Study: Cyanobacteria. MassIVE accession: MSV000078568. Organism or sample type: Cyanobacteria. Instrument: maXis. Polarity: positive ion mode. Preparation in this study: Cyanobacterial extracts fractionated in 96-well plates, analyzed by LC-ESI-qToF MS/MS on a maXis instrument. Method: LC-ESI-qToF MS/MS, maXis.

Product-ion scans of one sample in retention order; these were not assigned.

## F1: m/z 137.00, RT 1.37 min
mass  I [%]
116.00  100
107.00  58
108.49  36
127.51  27
125.01  26
90.48  26
99.49  26
97.99  25
117.00  19
129.01  13
117.50  11
118.51  10
107.50  10
134.98  8
120.52  7
88.51  7
115.04  6
107.99  6
109.01  6
112.13  6
100.00  6
117.53  6
125.48  6
117.04  6
135.12  6
96.08  6
105.53  6
120.00  6
133.03  6
136.93  6
135.01  5
100.48  5
134.92  5
107.02  5
133.98  5
118.00  5

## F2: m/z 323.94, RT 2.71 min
mass  I [%]
323.94  100
278.88  47
199.96  37
321.94  35
197.97  24
280.88  17
285.28  15
276.89  13
293.92  10
91.05  9
322.25  9
248.94  8
243.99  8
267.27  8
207.10  7
286.07  7
301.40  7
324.18  7
249.94  7
193.15  6
286.94  6
303.06  6
300.96  6
306.05  6
213.14  6
300.91  6
161.06  6
171.14  6
249.08  6
310.64  6
265.00  6
101.06  5
265.26  5
243.07  5
247.04  5
248.02  5

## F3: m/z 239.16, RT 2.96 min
mass  I [%]
239.15  100
182.08  30
162.97  30
237.15  19
154.99  9
239.06  9
180.99  9
236.98  8
239.10  7
127.08  6
130.04  6
49.98  6
135.05  6
65.25  5
155.12  5
192.97  5
222.14  5
120.98  5
219.13  5
57.79  5
236.13  5
183.05  5
218.44  5
239.33  5
113.96  4
143.99  4
183.09  4
195.09  4
220.93  4
235.03  4
159.06  4
197.02  4
171.11  4
177.09  4
238.98  4
93.06  4

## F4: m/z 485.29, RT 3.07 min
mass  I [%]
413.27  100
470.28  58
412.29  37
337.25  31
199.15  29
466.32  28
379.58  26
214.92  25
471.30  24
390.22  23
485.45  23
385.85  22
339.97  22
448.31  21
375.90  21
239.10  20
196.04  19
397.89  19
406.63  19
409.88  19
446.87  19
373.94  18
485.30  18
467.31  18
469.36  18
407.02  17
446.59  17
460.28  17
209.13  17
231.08  17
302.53  16
249.16  16
282.11  16
445.95  16
451.61  16
263.18  15

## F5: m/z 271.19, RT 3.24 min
mass  I [%]
271.19  100
271.15  9
232.04  8
201.13  7
193.45  7
203.10  6
263.97  6
190.02  6
154.04  6
178.92  6
208.18  6
251.20  6
222.05  6
225.11  6
166.09  5
238.04  5
253.13  5
134.03  5
138.06  5
254.92  5
266.20  5
116.99  5
122.95  5
226.06  5
246.93  5
252.63  5
234.09  5
165.13  5
167.14  5
209.60  5
269.21  5
252.10  5
166.99  5
271.28  4
269.08  4

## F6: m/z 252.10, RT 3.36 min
mass  I [%]
252.10  100
234.94  11
250.17  9
182.04  8
204.00  7
215.53  7
161.09  7
195.11  7
219.22  7
170.96  6
214.13  6
222.93  6
234.84  6
217.93  6
152.56  6
184.44  6
186.96  6
189.02  6
140.07  6
212.05  6
200.41  5
250.11  5
217.20  5
192.94  5
193.10  5
143.97  5
162.97  5
181.98  5
128.98  5
223.93  5
125.74  4
195.13  4

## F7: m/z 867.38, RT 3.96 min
mass  I [%]
453.17  100
454.17  27
455.16  26
453.22  14
437.19  9
457.18  7
392.90  6
456.18  6
368.89  6
382.57  6
489.05  6
754.67  6
454.27  5
758.77  5
239.16  5
760.27  5
726.68  5
762.86  5
135.04  5
389.94  5
826.83  5
807.82  5
765.63  4
453.88  4
486.45  4
660.68  4
763.23  4
765.16  4
460.94  4
788.92  4
584.73  4
711.25  4
742.27  4
743.38  4
598.85  4
749.62  4

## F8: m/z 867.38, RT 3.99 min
mass  I [%]
453.16  100
454.17  33
437.18  19
455.17  13
621.19  8
778.27  7
715.36  7
701.20  7
589.74  7
772.73  7
132.99  7
645.67  7
804.16  7
789.00  6
614.67  6
650.86  6
750.71  6
766.79  6
806.21  6
806.87  6
449.43  6
599.19  6
130.04  6
723.97  6
769.91  6
852.55  6
393.02  6
456.18  5
710.53  5
659.23  5
672.18  5
664.69  5
673.83  5
724.67  5
761.69  5
453.24  5

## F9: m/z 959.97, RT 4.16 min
mass  I [%]
959.96  100
836.77  12
868.76  10
437.19  10
718.88  9
817.75  9
874.76  9
473.98  9
847.68  9
854.64  9
395.49  8
819.81  8
475.32  8
702.17  8
786.88  8
858.55  8
871.38  8
884.34  8
805.68  8
807.17  8
905.12  8
707.72  7
785.77  7
828.17  7
315.20  7
885.62  7
858.71  7
900.79  7
937.01  7
957.55  5

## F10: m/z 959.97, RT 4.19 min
mass  I [%]
959.96  100
825.83  11
418.80  10
690.68  10
719.19  10
871.76  10
809.75  9
895.59  8
437.19  8
867.67  8
893.86  8
275.12  8
755.35  8
875.17  8
850.70  7
216.97  7
753.06  7
775.84  7
809.14  7
832.62  7
764.71  7
771.68  7
812.68  7
883.27  7
625.22  7
876.61  7
904.94  7
894.80  6

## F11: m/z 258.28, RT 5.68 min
mass  I [%]
258.28  100
256.27  37
234.94  17
207.17  14
256.30  13
162.45  11
199.11  10
94.12  10
204.11  10
227.13  10
230.66  10
227.58  10
246.13  9
178.13  9
176.93  9
99.08  8
133.10  8
90.67  8
256.17  8
144.06  8
198.92  8
237.96  8
129.07  7
215.42  7
189.16  7
227.56  7
257.97  7
240.26  7
200.92  7
205.19  7
178.91  6
236.94  6

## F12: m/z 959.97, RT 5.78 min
mass  I [%]
959.96  100
855.70  11
649.71  9
750.85  9
898.14  8
546.91  8
251.08  8
731.31  8
831.29  8
782.68  8
816.34  8
876.71  8
886.64  8
669.79  7
844.03  7
239.09  7
680.45  7
863.60  7
861.82  7
869.69  7
886.57  7
898.57  7
812.65  7
825.71  7
441.24  7
747.67  7
825.60  7
883.79  7
891.72  7
311.16  6
323.12  6
529.78  6
550.79  6
834.36  6

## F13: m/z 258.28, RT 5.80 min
mass  I [%]
258.28  100
257.95  19
234.94  14
217.93  13
256.30  12
229.43  10
189.16  10
208.18  10
245.61  10
179.96  9
219.94  9
219.01  8
200.92  8
155.55  8
117.09  7
179.20  7
146.07  7
256.27  7
134.10  7
154.02  7
201.06  7
203.18  7
252.94  7
166.20  7
228.06  7
216.92  7
165.17  6
180.99  6
207.18  6
236.94  6
236.98  6
253.94  6
178.95  6
208.89  6
178.98  6
254.95  6

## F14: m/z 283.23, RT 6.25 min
mass  I [%]
283.23  100
113.06  14
120.09  10
98.10  10
155.11  10
243.16  9
254.09  9
178.93  9
270.67  9
268.30  8
163.15  8
238.97  8
51.14  8
259.17  8
115.08  8
133.10  8
234.91  8
151.14  7
219.06  7
263.08  7
264.25  7
159.13  7
177.13  7
197.15  7
263.15  7
266.04  7
165.12  7
242.14  7
281.21  7
197.04  7
107.09  7
202.03  7
220.41  7
266.92  7
111.12  6
255.17  6

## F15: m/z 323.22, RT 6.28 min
mass  I [%]
179.07  100
323.22  19
321.24  15
289.21  9
285.27  4
180.06  3
287.21  3
281.03  3
195.10  3
223.15  3
321.14  3
305.20  3
272.45  3
217.02  3
279.51  3
139.04  3
249.17  3
279.23  3
306.21  3
224.12  3
292.89  3
82.10  3
149.10  3
151.11  3
168.06  2
208.09  2
234.93  2
210.04  2
121.10  2
226.95  2
235.27  2
320.15  2
149.12  2
311.41  2
323.18  2
181.07  2

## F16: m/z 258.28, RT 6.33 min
mass  I [%]
258.28  100
256.30  28
65.87  9
157.09  9
237.09  8
188.98  8
189.16  8
214.42  8
162.01  8
133.04  7
236.94  7
233.56  7
216.94  7
256.14  7
143.11  6
215.20  6
137.09  6
150.04  6
248.12  6
254.91  6
137.13  6
169.01  6
256.26  6

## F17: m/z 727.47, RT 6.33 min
mass  I [%]
727.46  100
642.32  13
486.79  11
449.30  9
622.69  9
649.26  9
215.09  9
674.72  8
234.10  8
226.94  8
320.85  8
578.25  8
627.45  8
697.36  8
301.16  7
356.94  7
629.85  7
727.26  7
692.92  7

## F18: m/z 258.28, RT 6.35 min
mass  I [%]
258.28  100
256.30  36
200.92  11
258.34  9
256.26  9
224.76  9
149.13  8
203.45  8
258.11  8
101.06  7
134.11  7
170.92  7
222.05  7
137.10  7
236.12  7
236.98  7
94.07  6
190.17  6
227.11  6
143.00  6
159.00  6
178.98  6
237.67  6
52.86  6
123.95  6
170.06  6
209.03  6
173.15  6
213.13  6
229.93  6
230.93  6
254.95  6
109.56  6
133.05  6
215.98  6
257.95  6

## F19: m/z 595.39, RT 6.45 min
mass  I [%]
595.38  100
509.28  4
226.12  4
595.20  3
230.11  3
595.31  3
285.10  3
507.85  3
226.94  3
261.09  3
308.87  3
553.28  3
136.05  3
427.20  3
199.09  3
222.12  3
294.90  3
450.08  3
526.28  3
271.17  3
593.22  3
347.16  3
379.11  3
483.20  3
485.32  3
515.00  3
158.96  2
317.12  2
363.19  2
424.89  2
443.08  2
480.26  2
484.99  2
497.15  2
571.07  2
214.12  2

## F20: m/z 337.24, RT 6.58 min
mass  I [%]
177.12  100
337.23  71
178.13  19
166.09  13
176.12  11
319.22  11
195.14  9
221.11  7
183.10  6
261.22  5
310.28  5
321.30  5
301.19  5
195.10  4
135.14  4
335.12  4
151.07  4
212.20  4
198.95  4
280.23  4
235.13  4
279.23  4
320.25  4
297.90  4
100.25  4
267.93  4
297.29  4
337.19  4
169.12  4
177.22  4
179.13  4
218.14  4
236.13  3
277.92  3
314.46  3
102.05  3

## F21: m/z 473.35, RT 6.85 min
mass  I [%]
473.34  100
471.31  25
421.31  11
131.09  11
157.10  10
361.25  10
261.46  9
237.18  9
367.32  9
331.03  8
150.06  8
299.95  8
471.22  8
423.54  8
433.29  8
195.12  8
201.17  8
200.16  7
244.09  7
339.21  7
442.05  7
185.12  7
220.94  7
359.19  7
453.30  7
455.35  7
169.11  7
313.21  7
398.40  7
181.10  7
208.12  7
279.21  7
454.32  7
203.10  7
345.30  7
174.02  6

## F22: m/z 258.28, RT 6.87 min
mass  I [%]
258.28  100
256.26  13
225.10  12
216.92  12
241.46  11
143.11  10
232.92  9
258.11  9
207.17  9
173.17  8
235.63  7
212.91  7
234.94  7
133.04  7
194.94  7
243.17  7
124.90  6
240.27  6
256.30  6
237.94  5

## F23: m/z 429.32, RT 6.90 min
mass  I [%]
429.32  100
226.95  32
409.31  19
269.19  14
390.29  13
406.48  12
165.16  11
357.91  11
107.09  11
318.98  10
309.96  10
427.27  10
380.89  10
285.23  9
359.21  9
429.17  9
326.98  9
383.96  9
147.12  9
150.05  9
267.17  9
429.07  9
181.08  9
245.18  9
349.94  9
389.46  9
173.09  8
227.95  8
255.13  8
295.68  8
429.25  8
223.06  8
231.21  8
411.30  8
246.20  8
266.16  8

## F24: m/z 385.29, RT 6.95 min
mass  I [%]
385.29  100
385.17  18
270.32  14
232.93  12
385.21  12
301.92  11
159.11  10
367.18  10
345.89  10
237.68  9
285.88  9
144.09  9
291.23  9
301.37  9
342.21  8
375.21  8
140.06  8
171.14  8
225.08  8
213.18  8
299.64  8
343.21  8
379.90  8
385.24  8
158.96  7
264.94  7
275.01  7
282.28  7
349.29  7
275.17  7
297.28  7
348.88  7
383.27  5

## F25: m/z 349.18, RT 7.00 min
mass  I [%]
349.18  100
349.23  14
220.93  10
347.19  9
347.25  8
347.22  7
323.90  7
303.13  7
349.28  7
158.02  6
111.68  6
264.94  6
300.91  6
307.94  5
112.99  5
250.15  5
315.09  5
235.13  5
240.87  5
287.19  5
144.06  5
251.18  5
278.91  5
292.07  5
337.38  5
165.07  4
278.68  4
310.36  4
327.35  4
285.18  4

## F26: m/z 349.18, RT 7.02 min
mass  I [%]
349.18  100
194.58  8
302.88  8
349.24  7
275.89  7
280.97  7
249.62  7
282.90  7
310.96  7
227.11  6
197.02  6
307.11  6
272.97  6
183.12  6
309.91  6
228.15  6
310.21  6
132.00  6
187.08  6
188.00  6
268.96  6
275.12  6
277.21  5
326.91  5
309.22  5
237.11  5
281.19  5
300.92  5
301.79  5
302.91  5
349.29  5
347.25  5
219.04  5

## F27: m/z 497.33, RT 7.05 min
mass  I [%]
437.26  100
497.32  72
226.95  34
494.56  23
438.27  23
495.57  18
377.04  13
357.17  12
419.26  11
192.89  11
329.25  11
480.30  11
401.84  10
149.05  10
360.84  10
175.07  9
436.71  9
285.19  9
423.33  9
285.14  9
427.91  9
206.07  8
353.24  8
438.38  8
462.33  8
185.06  8
239.19  8
279.01  8
349.20  8
397.94  8
408.28  8
325.18  8
425.30  8
282.18  8
455.31  8
497.57  8

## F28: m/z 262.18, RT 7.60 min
mass  I [%]
262.18  100
262.13  16
135.06  10
262.08  10
251.13  8
217.61  8
253.18  8
240.66  8
174.56  7
210.66  7
149.09  7
178.82  7
221.05  7
48.68  6
171.16  6
135.00  6
192.93  6
242.11  6
197.97  6
227.94  6
218.93  6
262.04  6
54.48  5
106.36  5
221.15  5
248.65  5

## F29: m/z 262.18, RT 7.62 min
mass  I [%]
262.18  100
230.80  6
100.08  6
242.15  5
179.08  5
203.11  5
237.94  5
239.13  5
219.93  5
196.92  4
216.64  4
260.15  4
123.04  4
242.65  4
119.11  4
134.05  4
203.43  4
256.11  4
251.65  4
251.70  4
260.12  4
193.08  4
221.64  4
185.10  3
213.14  3
200.92  3

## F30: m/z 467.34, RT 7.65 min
mass  I [%]
467.33  100
467.28  12
467.53  5
465.31  4
135.06  4
448.59  4
133.10  4
261.14  4
400.88  3
465.19  3
215.10  3
399.25  3
229.17  3
403.02  3
226.95  3
328.88  3
337.87  3
350.88  3
405.31  3
443.00  3
154.06  3
307.87  3
212.88  3
432.80  3
454.38  3
286.13  3
330.91  3
173.07  3
327.27  3
438.93  3
139.10  2
357.81  2
385.22  2
89.24  2
339.21  2
464.29  2
